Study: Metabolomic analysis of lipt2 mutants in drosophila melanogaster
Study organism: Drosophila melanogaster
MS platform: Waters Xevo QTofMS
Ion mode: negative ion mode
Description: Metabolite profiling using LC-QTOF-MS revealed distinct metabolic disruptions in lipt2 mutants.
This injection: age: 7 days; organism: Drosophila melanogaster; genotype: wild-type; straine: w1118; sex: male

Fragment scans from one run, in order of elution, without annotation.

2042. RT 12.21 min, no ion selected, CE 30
59.0, 100 / 74.9, 17 / 87.0, 28 /
89.0, 39 / 92.9, 50 / 94.9, 44 /
99.9, 22 / 100.9, 39 / 101.0, 28 /
103.0, 39 / 108.9, 33 / 110.9, 38 /
116.9, 17 / 117.0, 50 / 118.9, 22 /
123.0, 17 / 127.0, 39 / 131.1, 17 /
141.0, 38 / 157.0, 28 / 169.1, 22 /
190.0, 22 / 191.0, 17 / 217.0, 29 /
233.0, 75 / 259.1, 17 / 814.5, 17 /
815.4, 28

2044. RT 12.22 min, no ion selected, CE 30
59.0, 100 / 60.0, 7 / 73.0, 7 /
87.1, 7 / 92.9, 25 / 93.0, 7 /
94.9, 14 / 96.9, 9 / 100.9, 19 /
101.0, 9 / 103.0, 9 / 108.9, 21 /
110.9, 9 / 113.0, 11 / 117.0, 12 /
118.9, 9 / 125.1, 9 / 127.0, 19 /
129.1, 7 / 138.0, 7 / 141.0, 30 /
155.1, 7 / 157.0, 15 / 162.8, 9 /
162.9, 7 / 190.0, 19 / 233.0, 23 /
234.0, 12

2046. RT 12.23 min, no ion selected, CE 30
59.0, 100 / 70.9, 14 / 71.0, 24 /
73.0, 14 / 89.0, 43 / 92.9, 33 /
94.9, 33 / 100.0, 14 / 100.9, 52 /
103.0, 29 / 107.1, 19 / 108.9, 31 /
110.9, 14 / 113.0, 14 / 117.0, 29 /
118.9, 24 / 119.0, 19 / 120.9, 19 /
124.1, 14 / 127.0, 29 / 129.1, 14 /
132.9, 14 / 141.0, 71 / 157.0, 19 /
181.1, 29 / 190.0, 19 / 233.1, 24 /
244.8, 19

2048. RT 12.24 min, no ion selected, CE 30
59.0, 100 / 70.9, 12 / 71.0, 20 /
73.0, 24 / 86.1, 16 / 87.0, 16 /
92.9, 56 / 94.9, 32 / 100.9, 28 /
101.0, 12 / 103.0, 26 / 108.9, 27 /
110.9, 32 / 113.0, 28 / 117.0, 24 /
118.9, 19 / 121.0, 12 / 125.0, 12 /
127.0, 12 / 129.0, 12 / 130.9, 12 /
132.9, 16 / 141.0, 60 / 160.8, 12 /
162.8, 12 / 181.1, 12 / 190.0, 28 /
233.0, 56

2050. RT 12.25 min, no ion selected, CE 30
59.0, 100 / 72.9, 12 / 79.0, 12 /
85.0, 12 / 87.0, 15 / 89.0, 12 /
92.9, 16 / 92.9, 26 / 94.9, 42 /
100.9, 35 / 101.0, 19 / 101.9, 12 /
103.0, 46 / 108.9, 31 / 110.9, 37 /
112.0, 12 / 113.0, 12 / 115.0, 15 /
117.0, 19 / 119.0, 15 / 120.9, 12 /
127.0, 27 / 141.0, 54 / 157.0, 23 /
160.8, 15 / 190.0, 34 / 233.1, 55 /
234.1, 19

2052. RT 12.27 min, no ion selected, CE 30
59.0, 100 / 72.9, 14 / 73.0, 11 /
79.0, 11 / 85.0, 11 / 87.0, 11 /
89.0, 14 / 92.9, 38 / 94.9, 11 /
100.9, 39 / 101.9, 13 / 103.0, 25 /
108.9, 14 / 110.9, 11 / 111.1, 11 /
113.0, 11 / 117.0, 11 / 118.9, 14 /
127.0, 14 / 132.9, 14 / 141.0, 39 /
143.0, 25 / 157.0, 21 / 160.8, 13 /
162.8, 14 / 181.1, 14 / 190.0, 27 /
233.0, 25

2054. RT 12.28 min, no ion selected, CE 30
59.0, 100 / 70.9, 13 / 73.0, 16 /
79.0, 10 / 85.0, 10 / 87.1, 10 /
92.9, 23 / 94.9, 13 / 97.0, 10 /
100.9, 30 / 101.0, 16 / 103.0, 21 /
108.9, 17 / 110.9, 17 / 111.1, 20 /
117.0, 18 / 127.0, 33 / 132.9, 13 /
135.9, 10 / 141.0, 27 / 157.0, 17 /
175.0, 10 / 181.1, 13 / 190.0, 17 /
217.0, 10 / 226.1, 10 / 233.0, 17 /
284.8, 13

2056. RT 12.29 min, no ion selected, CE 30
59.0, 100 / 70.9, 12 / 71.0, 12 /
73.0, 12 / 92.9, 36 / 93.0, 12 /
94.9, 28 / 100.9, 32 / 101.0, 16 /
103.0, 28 / 108.9, 25 / 110.9, 24 /
127.0, 12 / 133.0, 12 / 141.0, 64 /
142.0, 12 / 143.0, 16 / 157.0, 28 /
165.0, 11 / 166.9, 12 / 181.1, 12 /
190.0, 16 / 217.1, 12 / 233.1, 12 /
341.1, 12 / 542.5, 12 / 558.9, 16 /
628.5, 12

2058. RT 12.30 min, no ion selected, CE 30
59.0, 100 / 71.0, 33 / 79.0, 17 /
87.0, 17 / 92.9, 30 / 94.9, 33 /
100.9, 44 / 101.0, 30 / 103.0, 17 /
105.0, 17 / 108.9, 83 / 109.1, 17 /
110.9, 38 / 111.1, 17 / 113.0, 23 /
116.9, 17 / 117.0, 17 / 119.0, 17 /
120.9, 17 / 126.1, 17 / 127.0, 33 /
129.0, 17 / 141.0, 44 / 157.0, 20 /
162.8, 22 / 181.1, 22 / 217.1, 22 /
233.1, 33

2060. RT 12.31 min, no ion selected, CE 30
59.0, 100 / 72.9, 14 / 92.9, 43 /
94.9, 19 / 99.1, 8 / 100.9, 31 /
101.0, 19 / 103.0, 14 / 103.0, 8 /
108.9, 28 / 110.9, 17 / 113.0, 17 /
117.0, 14 / 118.9, 12 / 127.0, 17 /
131.0, 8 / 133.0, 8 / 141.0, 33 /
143.1, 8 / 156.1, 8 / 157.0, 11 /
160.8, 8 / 181.1, 11 / 202.1, 8 /
233.1, 11 / 341.1, 8 / 784.1, 11 /
785.2, 11

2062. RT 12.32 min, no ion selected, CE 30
59.0, 100 / 70.9, 16 / 71.0, 12 /
71.1, 12 / 85.0, 12 / 92.9, 39 /
94.9, 31 / 100.9, 31 / 101.0, 16 /
103.0, 16 / 105.0, 12 / 108.9, 16 /
110.9, 31 / 117.0, 12 / 127.0, 35 /
130.9, 20 / 132.9, 12 / 138.1, 12 /
141.0, 32 / 143.0, 12 / 160.9, 12 /
162.8, 12 / 175.0, 12 / 181.1, 12 /
217.0, 16 / 233.0, 24 / 437.1, 16 /
784.2, 35

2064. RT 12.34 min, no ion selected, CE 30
59.0, 100 / 70.9, 24 / 71.0, 12 /
73.0, 16 / 85.0, 16 / 89.0, 20 /
92.9, 42 / 94.9, 28 / 100.9, 32 /
101.0, 13 / 108.9, 32 / 110.9, 24 /
112.9, 12 / 113.0, 20 / 117.0, 16 /
118.9, 16 / 127.0, 31 / 130.9, 16 /
133.0, 21 / 141.0, 44 / 143.0, 15 /
155.1, 12 / 157.0, 16 / 160.8, 16 /
162.9, 12 / 233.0, 20 / 437.1, 16 /
784.2, 20

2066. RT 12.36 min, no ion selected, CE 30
59.0, 100 / 71.0, 18 / 72.9, 18 /
73.0, 18 / 83.0, 18 / 89.0, 18 /
92.9, 88 / 94.9, 30 / 97.0, 18 /
97.1, 18 / 100.9, 65 / 101.0, 59 /
103.0, 56 / 107.0, 24 / 108.9, 66 /
110.9, 26 / 113.0, 29 / 117.0, 29 /
127.0, 24 / 141.0, 54 / 143.0, 29 /
147.0, 18 / 155.1, 18 / 157.0, 33 /
160.8, 29 / 171.1, 29 / 233.0, 29 /
784.2, 29

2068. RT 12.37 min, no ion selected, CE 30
59.0, 100 / 72.9, 11 / 79.0, 11 /
87.0, 14 / 92.9, 21 / 94.9, 39 /
96.9, 11 / 100.9, 39 / 108.9, 29 /
110.9, 24 / 113.0, 18 / 116.9, 14 /
117.0, 12 / 118.9, 14 / 123.1, 11 /
125.1, 21 / 127.0, 18 / 131.0, 11 /
141.0, 36 / 152.1, 11 / 154.1, 32 /
157.0, 11 / 160.8, 18 / 175.0, 11 /
223.1, 11 / 233.0, 18 / 258.8, 11 /
684.4, 14

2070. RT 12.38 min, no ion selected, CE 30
59.0, 100 / 59.3, 7 / 60.0, 10 /
70.9, 10 / 71.0, 14 / 81.0, 10 /
92.9, 38 / 93.0, 10 / 94.9, 31 /
100.9, 24 / 101.0, 10 / 102.9, 11 /
107.0, 10 / 108.9, 28 / 110.9, 28 /
111.1, 10 / 113.0, 28 / 118.9, 10 /
119.0, 10 / 127.0, 24 / 141.0, 24 /
143.0, 21 / 154.1, 31 / 157.0, 17 /
162.8, 10 / 198.1, 14 / 238.9, 10 /
670.4, 10

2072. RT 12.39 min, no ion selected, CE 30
59.0, 100 / 69.0, 12 / 70.9, 16 /
73.0, 12 / 79.0, 12 / 87.0, 20 /
92.9, 43 / 94.9, 16 / 99.0, 12 /
100.9, 39 / 101.0, 16 / 103.0, 16 /
105.0, 20 / 107.0, 16 / 108.1, 16 /
108.9, 31 / 110.9, 39 / 113.0, 22 /
119.0, 16 / 127.0, 23 / 130.9, 16 /
141.0, 71 / 154.1, 31 / 157.0, 27 /
162.8, 16 / 172.1, 16 / 181.1, 20 /
223.1, 16

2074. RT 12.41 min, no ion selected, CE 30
59.0, 100 / 73.0, 9 / 83.0, 9 /
92.9, 30 / 94.9, 21 / 100.0, 12 /
100.9, 30 / 101.0, 24 / 101.9, 12 /
103.0, 17 / 105.0, 9 / 107.1, 15 /
108.9, 36 / 110.9, 18 / 113.0, 12 /
114.0, 12 / 117.0, 15 / 127.0, 18 /
129.1, 9 / 141.0, 30 / 152.9, 9 /
154.1, 39 / 157.0, 17 / 162.8, 15 /
170.1, 9 / 180.1, 12 / 194.1, 21 /
203.8, 12

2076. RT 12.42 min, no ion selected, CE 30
59.0, 100 / 60.0, 11 / 68.1, 11 /
71.0, 11 / 73.0, 11 / 74.0, 11 /
79.0, 14 / 83.1, 11 / 89.0, 14 /
92.9, 25 / 94.9, 14 / 96.9, 14 /
100.9, 22 / 101.0, 17 / 103.0, 29 /
107.0, 29 / 108.9, 25 / 110.9, 21 /
113.0, 14 / 127.0, 21 / 141.0, 31 /
154.1, 32 / 157.0, 18 / 160.8, 18 /
172.1, 28 / 206.1, 18 / 766.1, 18 /
804.1, 14

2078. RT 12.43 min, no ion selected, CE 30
59.0, 64 / 70.9, 8 / 73.0, 9 /
74.0, 8 / 79.0, 13 / 84.0, 8 /
92.9, 26 / 94.9, 24 / 97.1, 8 /
100.9, 32 / 101.0, 16 / 103.0, 16 /
105.0, 13 / 110.9, 16 / 113.0, 13 /
127.0, 19 / 130.9, 11 / 132.9, 14 /
141.0, 32 / 154.1, 13 / 157.0, 13 /
160.8, 16 / 194.1, 11 / 217.1, 10 /
686.1, 11 / 766.1, 100 / 767.1, 21 /
804.1, 13

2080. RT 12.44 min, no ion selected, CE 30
59.0, 89 / 71.0, 11 / 79.0, 14 /
92.9, 20 / 94.9, 51 / 100.9, 40 /
101.0, 17 / 103.0, 11 / 107.0, 17 /
108.9, 34 / 110.9, 34 / 113.0, 14 /
118.9, 17 / 127.0, 26 / 132.9, 11 /
141.0, 23 / 157.0, 20 / 160.8, 11 /
172.1, 17 / 217.0, 14 / 233.0, 14 /
419.0, 11 / 426.0, 11 / 437.0, 11 /
766.1, 100 / 767.1, 40 / 804.1, 29 /
842.0, 20

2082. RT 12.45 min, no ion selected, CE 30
59.0, 45 / 72.9, 7 / 92.9, 14 /
94.9, 11 / 97.1, 9 / 100.9, 16 /
101.0, 11 / 107.0, 9 / 108.9, 18 /
110.9, 14 / 112.9, 7 / 113.0, 14 /
118.9, 7 / 127.0, 11 / 129.0, 7 /
129.1, 7 / 141.0, 21 / 157.0, 17 /
181.1, 14 / 408.0, 11 / 419.1, 11 /
766.1, 100 / 767.1, 20 / 768.1, 14 /
788.1, 9 / 804.1, 34 / 826.1, 9 /
842.0, 12

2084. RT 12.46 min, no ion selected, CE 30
59.0, 58 / 70.9, 14 / 79.0, 11 /
87.0, 14 / 87.0, 11 / 89.0, 11 /
92.9, 19 / 94.9, 19 / 100.9, 11 /
102.9, 11 / 108.9, 11 / 110.9, 19 /
125.1, 14 / 127.0, 12 / 141.0, 35 /
157.0, 16 / 160.8, 14 / 172.1, 11 /
206.1, 11 / 217.1, 11 / 408.0, 22 /
766.1, 100 / 767.1, 51 / 768.1, 22 /
788.1, 14 / 804.1, 41 / 805.1, 16 /
826.0, 14

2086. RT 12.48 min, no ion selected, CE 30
59.0, 83 / 71.0, 13 / 71.0, 10 /
73.0, 23 / 79.0, 13 / 92.9, 43 /
94.9, 29 / 97.0, 13 / 100.9, 40 /
101.0, 13 / 110.9, 17 / 112.9, 13 /
113.0, 13 / 117.0, 17 / 118.9, 20 /
125.1, 13 / 127.0, 20 / 130.9, 13 /
141.0, 37 / 160.9, 13 / 162.9, 11 /
181.1, 27 / 190.0, 17 / 426.0, 13 /
766.1, 100 / 767.1, 23 / 826.1, 13 /
880.0, 12

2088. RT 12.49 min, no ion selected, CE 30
59.0, 100 / 92.9, 45 / 94.9, 13 /
100.9, 13 / 103.0, 19 / 108.9, 29 /
110.9, 10 / 112.1, 10 / 117.0, 13 /
118.9, 10 / 119.0, 10 / 127.0, 21 /
141.0, 30 / 160.8, 16 / 162.8, 16 /
168.9, 10 / 172.1, 10 / 198.1, 10 /
202.1, 10 / 203.8, 10 / 217.0, 10 /
300.8, 10 / 408.0, 10 / 419.0, 10 /
766.1, 57 / 767.1, 32 / 768.1, 13 /
804.1, 19

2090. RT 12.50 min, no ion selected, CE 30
59.0, 100 / 71.0, 27 / 71.0, 14 /
78.9, 18 / 87.0, 18 / 89.0, 14 /
92.9, 36 / 94.9, 41 / 97.0, 14 /
97.1, 16 / 99.0, 14 / 99.6, 14 /
100.9, 32 / 101.0, 35 / 103.0, 20 /
108.9, 36 / 111.0, 14 / 113.0, 18 /
116.9, 14 / 117.0, 18 / 125.1, 32 /
127.0, 32 / 134.0, 23 / 141.0, 55 /
157.0, 45 / 160.8, 18 / 766.1, 50 /
767.1, 18

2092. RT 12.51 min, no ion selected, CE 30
59.0, 100 / 70.9, 11 / 72.9, 14 /
89.0, 11 / 92.9, 37 / 94.9, 11 /
97.0, 9 / 100.9, 26 / 101.0, 26 /
103.0, 14 / 103.0, 11 / 107.0, 16 /
108.9, 9 / 110.9, 9 / 111.1, 11 /
113.0, 11 / 114.0, 9 / 117.0, 9 /
125.9, 9 / 127.0, 9 / 141.0, 54 /
155.1, 9 / 157.0, 14 / 160.8, 9 /
162.8, 14 / 217.0, 11 / 766.1, 43 /
804.0, 14

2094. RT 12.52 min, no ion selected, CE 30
59.0, 100 / 71.0, 18 / 73.0, 20 /
74.9, 11 / 86.1, 11 / 87.0, 11 /
89.0, 15 / 92.9, 44 / 94.9, 37 /
100.9, 25 / 101.0, 26 / 103.0, 22 /
103.0, 11 / 104.9, 15 / 108.9, 20 /
115.0, 15 / 116.9, 16 / 117.0, 26 /
118.9, 22 / 120.9, 22 / 127.0, 33 /
130.9, 19 / 141.0, 56 / 142.0, 15 /
143.0, 24 / 156.1, 26 / 157.0, 28 /
181.1, 22

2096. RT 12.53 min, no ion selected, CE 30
59.0, 100 / 70.9, 18 / 89.0, 11 /
91.1, 18 / 92.9, 49 / 94.9, 32 /
97.1, 11 / 100.9, 43 / 101.0, 18 /
103.0, 18 / 103.0, 11 / 108.9, 13 /
110.9, 29 / 112.9, 11 / 113.0, 23 /
115.0, 11 / 117.0, 25 / 119.0, 11 /
120.9, 18 / 125.1, 11 / 127.0, 14 /
135.0, 14 / 141.0, 32 / 143.0, 11 /
147.0, 11 / 156.1, 25 / 157.0, 25 /
242.8, 12

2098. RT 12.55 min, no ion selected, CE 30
59.0, 100 / 71.0, 21 / 72.9, 12 /
73.0, 12 / 85.0, 17 / 86.1, 12 /
89.0, 25 / 91.1, 27 / 92.9, 54 /
94.9, 17 / 99.0, 12 / 100.0, 12 /
100.9, 20 / 101.0, 33 / 103.0, 38 /
108.9, 46 / 110.9, 38 / 127.0, 25 /
129.0, 12 / 135.0, 27 / 141.0, 44 /
157.0, 38 / 170.1, 17 / 172.1, 17 /
181.1, 17 / 217.0, 17 / 233.1, 17 /
766.1, 17

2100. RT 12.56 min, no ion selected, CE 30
59.0, 100 / 70.9, 13 / 86.1, 10 /
87.0, 10 / 89.0, 10 / 91.1, 34 /
92.9, 36 / 94.9, 18 / 100.9, 20 /
101.0, 20 / 103.0, 16 / 105.0, 10 /
108.9, 23 / 110.9, 20 / 113.0, 23 /
117.0, 10 / 118.9, 13 / 127.0, 42 /
133.0, 10 / 135.0, 68 / 139.0, 13 /
141.0, 42 / 143.0, 10 / 156.1, 10 /
157.0, 10 / 170.1, 13 / 181.1, 13 /
219.8, 13
